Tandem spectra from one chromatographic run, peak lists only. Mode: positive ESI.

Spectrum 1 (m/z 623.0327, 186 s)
269.922:4 287.933:4 289.930:6 290.914:4 311.934:4 329.949:5 331.943:12 333.937:4 351.950:7 353.946:5 393.963:22 413.970:13 415.966:13 455.982:18 457.978:4 475.989:21 477.985:34 478.983:4 540.004:91 541.006:10 558.016:28 623.032:100

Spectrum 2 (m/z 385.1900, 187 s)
113.905:3 121.070:3 145.036:3 188.897:3 195.061:5 219.082:3 281.135:3 323.181:3 325.200:5 327.143:4 337.167:5 341.170:8 355.177:3 359.175:7 360.182:4 369.193:11 383.171:5 383.209:9 385.188:100

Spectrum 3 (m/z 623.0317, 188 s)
269.923:4 289.931:6 331.943:10 333.939:5 351.949:7 353.945:4 393.962:20 413.970:13 415.965:12 455.981:18 457.976:6 475.990:18 477.985:33 540.004:81 541.007:11 558.014:28 623.032:100

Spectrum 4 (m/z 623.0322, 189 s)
287.935:4 289.929:6 331.943:10 333.938:4 351.950:8 353.947:4 373.955:5 393.962:19 413.970:14 415.965:12 455.982:18 457.977:5 475.988:19 477.985:33 478.984:4 540.004:88 541.006:9 558.015:28 623.032:100

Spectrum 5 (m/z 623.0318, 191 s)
289.930:5 331.943:8 351.950:5 353.946:4 393.964:17 413.970:10 415.966:10 455.983:16 457.978:4 475.989:16 477.984:33 478.984:4 540.004:83 541.006:9 558.016:26 623.032:100

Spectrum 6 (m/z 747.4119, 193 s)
353.158:2 371.174:2 373.190:4 385.190:100 386.193:20 387.204:11 388.210:3 399.204:5 431.197:3

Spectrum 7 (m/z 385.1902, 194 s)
93.035:1 105.040:1 109.070:1 145.072:1 155.062:1 169.063:1 173.109:1 177.067:1 196.105:1 197.112:1 199.125:1 211.128:1 213.143:1 217.061:1 219.079:1 253.180:1 296.895:1 315.148:1 325.130:1 325.167:1 327.145:5 328.144:1 329.172:1 341.164:2 342.175:1 357.190:1 359.180:2 367.181:2 368.183:1 369.194:2 383.172:1 383.213:1 385.190:100

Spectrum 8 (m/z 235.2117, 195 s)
81.034:8 93.037:7 95.051:11 96.047:7 98.946:6 135.088:6 137.090:13 143.055:6 147.090:7 148.986:6 152.117:11 159.054:8 173.022:6 180.150:8 193.159:12 194.164:6 200.170:8 206.171:16 207.178:19 208.184:14 214.185:52 218.166:6 220.186:12 230.172:8 232.198:7 235.212:100

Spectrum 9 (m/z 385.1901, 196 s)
105.039:2 119.054:3 133.074:2 143.058:2 144.067:2 151.085:2 159.055:2 179.084:2 196.078:1 203.087:1 235.095:2 235.209:1 253.137:1 303.090:1 325.207:2 327.143:5 328.161:1 329.153:1 341.176:2 359.183:4 360.179:1 367.178:2 369.193:3 377.187:2 383.178:2 383.204:2 385.191:100

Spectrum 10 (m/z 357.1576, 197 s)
105.038:3 107.055:2 117.039:3 119.055:4 121.034:2 129.041:3 131.057:4 133.072:2 143.058:6 145.074:7 147.052:2 149.071:2 155.059:4 157.078:3 159.052:2 159.092:3 161.072:2 167.061:3 169.076:4 171.093:4 173.072:3 181.078:3 183.094:6 184.065:3 195.094:6 197.111:4 199.091:4 209.114:4 211.126:2 251.163:4 252.167:2 257.138:4 297.133:100 298.136:15 355.177:7 357.157:82

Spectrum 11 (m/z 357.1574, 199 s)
105.038:3 119.056:3 121.035:3 157.075:4 159.091:2 169.077:4 171.094:3 183.095:2 195.096:3 197.075:2 197.113:3 209.113:2 257.139:7 297.133:100 298.135:16 299.140:2 315.145:4 355.178:12 357.157:88

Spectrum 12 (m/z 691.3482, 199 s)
297.133:21 298.136:4 355.179:4 357.157:100 358.160:21 359.165:3

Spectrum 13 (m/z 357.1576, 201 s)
91.021:5 95.052:6 105.037:6 117.041:4 119.054:6 121.036:5 121.070:7 131.057:5 133.073:4 135.052:3 143.058:6 145.075:7 155.060:7 157.078:5 159.053:7 159.092:5 169.078:8 173.072:4 173.108:4 181.079:7 182.085:5 183.094:11 187.125:4 195.095:4 196.099:4 197.112:10 201.108:3 211.128:4 257.139:4 297.133:100 298.136:7 315.147:4 317.200:3 337.167:4 355.177:45 357.156:76

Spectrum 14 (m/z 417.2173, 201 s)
81.036:6 93.034:5 131.057:5 137.067:7 145.074:13 170.084:6 177.066:7 191.017:5 192.086:6 205.060:6 206.068:5 225.143:6 231.076:5 241.077:5 257.137:5 278.949:5 297.125:7 301.965:4 341.200:5 355.180:20 356.180:7 357.192:40 358.191:15 359.162:5 359.205:6 369.128:5 369.193:59 370.198:12 371.139:5 373.163:6 385.192:11 387.170:10 389.148:6 399.202:10 415.203:100 417.217:57

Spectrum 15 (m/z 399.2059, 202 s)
72.898:2 84.924:3 91.021:2 105.037:3 107.057:3 115.931:6 119.057:3 123.048:2 133.071:2 133.944:2 142.054:2 147.055:2 151.086:3 156.068:2 159.090:2 189.066:2 197.111:2 212.101:2 251.085:2 269.071:2 297.143:2 311.929:2 319.153:2 321.173:2 337.168:5 339.181:36 340.186:5 341.165:2 341.199:6 357.153:2 358.162:2 382.201:3 383.181:2 383.204:4 397.191:11 399.204:100

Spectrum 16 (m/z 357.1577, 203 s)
91.021:22 93.036:13 95.051:12 105.038:16 107.055:32 117.039:14 119.052:22 131.056:20 133.074:25 135.054:26 141.041:20 143.059:30 145.073:33 146.077:15 155.060:36 157.074:25 159.054:15 159.091:26 161.070:15 171.096:23 177.104:13 181.081:20 183.093:33 185.110:15 195.095:16 196.101:15 197.112:28 219.076:16 225.142:16 253.178:17 297.131:100 299.143:18 327.185:20 341.197:20 355.177:72 357.157:71

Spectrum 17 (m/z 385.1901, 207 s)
91.018:1 105.035:1 107.052:1 117.041:1 130.051:1 135.087:1 145.072:1 159.008:1 162.893:1 186.066:1 191.117:1 195.043:1 197.072:1 199.000:1 207.013:1 225.141:1 237.062:1 269.175:1 277.097:1 323.189:1 325.201:1 327.149:1 327.221:1 329.166:1 341.198:4 342.198:1 357.190:3 358.200:1 359.182:2 367.177:4 368.183:1 369.191:1 370.201:1 383.174:2 383.212:1 385.190:100

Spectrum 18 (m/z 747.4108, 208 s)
319.153:5 341.201:5 342.199:4 345.229:4 353.166:8 355.178:7 356.181:4 357.190:12 360.213:3 369.157:4 369.190:7 370.196:4 371.171:16 372.179:5 373.189:11 374.190:8 375.207:4 383.174:6 384.186:6 385.190:100 386.194:24 387.203:19 388.205:4 397.190:13 398.193:4 399.207:13 401.191:9 413.187:34 414.191:8 415.201:3 416.177:4 429.211:5 431.197:4 431.238:4 664.033:3 686.394:4

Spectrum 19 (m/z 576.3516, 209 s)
163.071:2 191.073:8 192.082:2 194.057:7 208.076:7 238.091:2 248.992:2 280.861:2 343.152:1 348.139:2 350.177:1 355.178:2 359.186:3 373.121:2 377.197:1 481.072:2 483.282:1 504.137:2 516.328:5 558.350:4 574.325:2 574.363:2 576.350:100

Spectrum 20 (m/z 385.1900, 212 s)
81.035:1 93.036:1 147.093:1 155.061:1 159.091:1 183.095:1 197.081:1 341.197:2 343.211:1 345.229:1 346.226:1 357.196:4 367.179:7 368.187:1 369.196:1 383.174:5 385.190:100

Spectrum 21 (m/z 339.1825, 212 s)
91.020:5 93.035:7 105.035:4 107.053:5 109.012:4 109.069:4 119.055:4 121.073:6 125.067:5 128.995:5 133.070:4 143.059:5 145.074:4 147.090:7 151.085:8 157.074:10 159.055:4 159.091:5 161.028:4 161.071:6 161.106:6 172.065:4 175.085:4 187.093:6 189.082:4 229.059:4 299.162:4 337.166:5 339.180:100

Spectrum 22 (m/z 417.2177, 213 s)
95.052:5 119.053:3 121.071:4 123.050:3 129.040:3 131.058:4 133.074:4 145.074:4 147.090:8 155.062:2 157.074:4 158.080:3 159.056:2 161.073:3 169.074:3 181.080:3 185.071:3 189.074:2 195.092:3 197.111:3 201.108:3 215.085:3 221.114:3 257.140:4 264.018:3 279.161:5 297.173:3 327.152:3 331.176:3 354.163:7 355.177:15 373.171:3 391.171:3 414.189:22 415.199:52 417.217:100

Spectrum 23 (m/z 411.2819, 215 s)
81.034:6 95.053:4 105.037:4 107.054:5 109.033:4 109.070:5 119.056:4 121.071:6 135.089:8 137.032:100 138.035:8 145.076:4 147.091:4 149.106:4 151.049:5 153.101:5 159.092:5 161.034:10 163.050:10 173.073:3 175.052:35 176.055:4 177.067:12 187.052:3 189.069:25 191.085:4 201.069:14 203.085:5 215.087:26 217.101:5 225.104:3 229.105:10 234.108:3 243.119:14 271.155:4 411.281:11

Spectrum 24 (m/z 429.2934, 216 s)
81.034:5 95.051:8 107.054:5 109.069:9 119.057:5 121.073:7 123.086:5 135.051:4 135.088:5 137.032:100 138.035:7 147.090:4 149.071:4 149.107:4 153.102:5 161.035:6 161.108:4 163.052:9 175.052:25 177.068:21 189.069:11 189.141:3 191.084:4 201.069:12 203.086:9 215.086:11 217.102:4 225.108:3 229.103:7 243.119:5 271.153:5 337.167:4 397.192:5 411.281:10 412.286:3 427.211:3

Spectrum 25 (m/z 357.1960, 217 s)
105.038:12 119.055:22 133.072:18 143.058:26 145.074:15 155.060:16 157.075:22 159.055:12 159.092:20 169.077:22 171.093:22 173.073:15 181.077:18 185.074:13 185.110:13 187.088:13 189.105:100 190.109:12 195.096:35 197.111:17 199.091:15 203.085:12 209.112:17 213.108:33 214.113:12 216.095:26 231.119:14 242.112:12 243.119:13 251.161:15 269.175:32 297.171:90 298.175:22 315.182:44 355.180:16 357.195:31

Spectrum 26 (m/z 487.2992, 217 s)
91.020:1 95.051:1 97.032:1 105.037:2 107.054:2 109.073:1 121.037:1 121.072:2 123.086:1 133.071:1 135.095:1 137.031:3 143.059:2 145.074:2 147.091:2 149.103:1 157.075:1 161.108:2 163.051:1 175.051:2 185.112:1 191.049:2 193.078:1 199.128:1 201.067:1 357.144:1 367.217:1 369.195:1 413.221:1 427.197:1 429.217:2 467.268:1 469.285:1 484.272:1 485.285:20 487.299:100

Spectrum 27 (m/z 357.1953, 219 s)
93.035:18 105.038:21 117.039:22 119.054:25 131.059:35 133.072:18 143.057:17 145.074:35 147.092:23 155.060:33 157.076:48 159.091:33 167.059:26 169.076:35 171.091:25 173.073:21 181.078:44 182.085:26 183.093:38 187.089:26 189.106:43 193.081:16 194.086:17 195.096:35 196.101:19 197.111:28 199.126:16 209.111:49 223.129:21 241.106:19 251.164:39 269.172:20 297.170:40 315.184:21 355.177:52 357.192:100

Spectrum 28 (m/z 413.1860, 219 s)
95.051:2 105.038:1 135.088:2 137.031:5 145.075:2 147.053:2 147.089:2 159.092:1 161.072:2 163.050:1 171.095:2 175.052:3 183.093:2 187.091:1 189.071:1 197.108:2 201.071:2 211.128:2 215.088:2 229.102:2 267.159:2 309.170:10 325.165:1 343.210:2 353.162:63 354.166:16 355.179:11 356.179:2 369.189:3 370.198:2 411.208:2 413.186:100

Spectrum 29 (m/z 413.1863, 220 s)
105.038:2 107.053:2 133.070:3 137.030:7 147.092:2 157.073:3 169.078:2 171.091:2 189.067:2 211.126:2 215.088:2 239.163:2 267.157:2 309.167:12 310.175:2 343.215:4 353.162:82 354.166:16 355.174:5 369.194:9 413.186:100

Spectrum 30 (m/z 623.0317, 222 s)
269.921:4 289.929:5 290.913:4 291.925:3 331.941:8 351.950:8 353.944:4 373.955:4 393.963:17 413.969:13 415.966:11 455.983:16 457.980:5 475.989:16 477.985:29 478.983:4 540.004:79 541.007:8 558.016:24 559.017:4 623.031:100

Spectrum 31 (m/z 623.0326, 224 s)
289.927:5 331.943:8 351.950:6 373.954:4 393.963:14 395.962:4 413.969:10 415.966:10 455.980:14 457.978:5 475.988:17 477.984:27 540.004:76 541.006:7 558.014:23 623.032:100

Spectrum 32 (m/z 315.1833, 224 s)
91.021:46 93.035:38 95.050:34 105.038:92 107.054:47 109.032:45 109.070:34 117.039:33 119.055:88 129.042:33 131.057:80 133.072:65 135.053:45 137.032:33 143.059:69 145.074:100 147.052:31 147.090:53 149.069:66 157.076:95 159.055:34 159.091:71 161.071:74 163.050:31 169.077:38 171.092:61 173.072:40 173.110:39 177.069:32 181.077:32 183.092:30 185.112:35 197.110:42 209.113:34 211.127:37 213.107:36

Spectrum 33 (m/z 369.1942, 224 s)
95.050:2 105.037:2 107.054:2 119.056:3 133.073:2 142.048:2 145.031:2 145.075:2 151.087:2 159.010:2 159.053:2 165.067:1 173.073:2 175.046:2 176.127:2 179.087:2 183.096:2 195.100:2 201.069:2 209.115:2 215.124:2 239.122:2 241.103:4 243.925:2 269.098:4 307.986:2 311.149:2 313.927:3 335.111:2 335.165:2 337.136:3 351.141:2 351.180:8 367.175:2 369.194:100

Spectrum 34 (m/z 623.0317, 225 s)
289.930:5 331.942:10 351.950:6 353.947:4 393.962:18 395.958:4 413.970:12 415.965:11 455.983:17 457.975:5 475.987:17 477.985:31 540.004:83 541.007:10 558.015:27 623.032:100

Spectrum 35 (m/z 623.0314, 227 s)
289.930:5 331.943:7 351.950:6 393.962:16 413.969:11 415.965:11 455.981:14 457.976:4 475.989:15 477.985:29 540.003:82 541.007:9 558.014:26 623.032:100

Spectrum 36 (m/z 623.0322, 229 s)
289.929:6 291.925:4 331.943:10 351.950:6 393.963:18 413.971:12 415.966:12 455.982:16 457.977:5 475.989:15 477.984:31 540.004:83 541.008:9 558.015:27 623.032:100

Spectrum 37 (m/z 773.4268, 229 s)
337.167:3 379.180:4 381.196:8 382.197:2 397.190:41 398.193:10 399.206:100 400.210:23 401.219:8

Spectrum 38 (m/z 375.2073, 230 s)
81.034:20 93.036:37 105.037:34 107.054:25 111.049:100 119.056:44 121.035:25 121.071:52 131.057:36 133.073:56 135.052:28 139.047:22 143.058:51 145.074:45 147.054:24 147.090:24 149.070:28 155.060:20 157.075:48 159.091:53 161.071:51 171.093:41 173.072:38 175.089:20 177.103:21 183.094:19 185.110:62 187.089:21 189.105:26 195.095:34 201.106:24 203.122:26 213.107:73 231.119:43 297.171:30 315.182:31

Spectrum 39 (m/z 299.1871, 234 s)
91.020:32 93.036:32 95.051:29 105.037:49 107.053:42 119.055:54 121.035:45 121.071:30 129.041:27 131.057:52 133.073:62 135.053:32 143.058:56 145.075:100 147.090:40 155.059:50 156.068:29 157.076:53 159.054:38 159.091:65 169.078:46 171.095:43 173.073:28 175.088:28 175.124:27 181.079:24 183.093:55 185.109:32 187.089:24 187.127:41 195.095:30 197.111:88 209.112:29 215.124:69 253.176:29 299.187:60

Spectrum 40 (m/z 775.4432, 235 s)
339.183:2 381.194:3 397.190:10 398.195:3 399.206:100 400.210:25 401.216:6

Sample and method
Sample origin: Sarcophyton glaucum
MS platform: maXis
Latitude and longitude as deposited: 7.70 N, 134.56 E
Material: soft coral crude extract
Strain: S. glaucum clade F
Method: C18 reverse phase, ESI positive, maXis
Extract: dichloromethane-methanol (1:1)
Data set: Sarcophyton coral samples from Palau
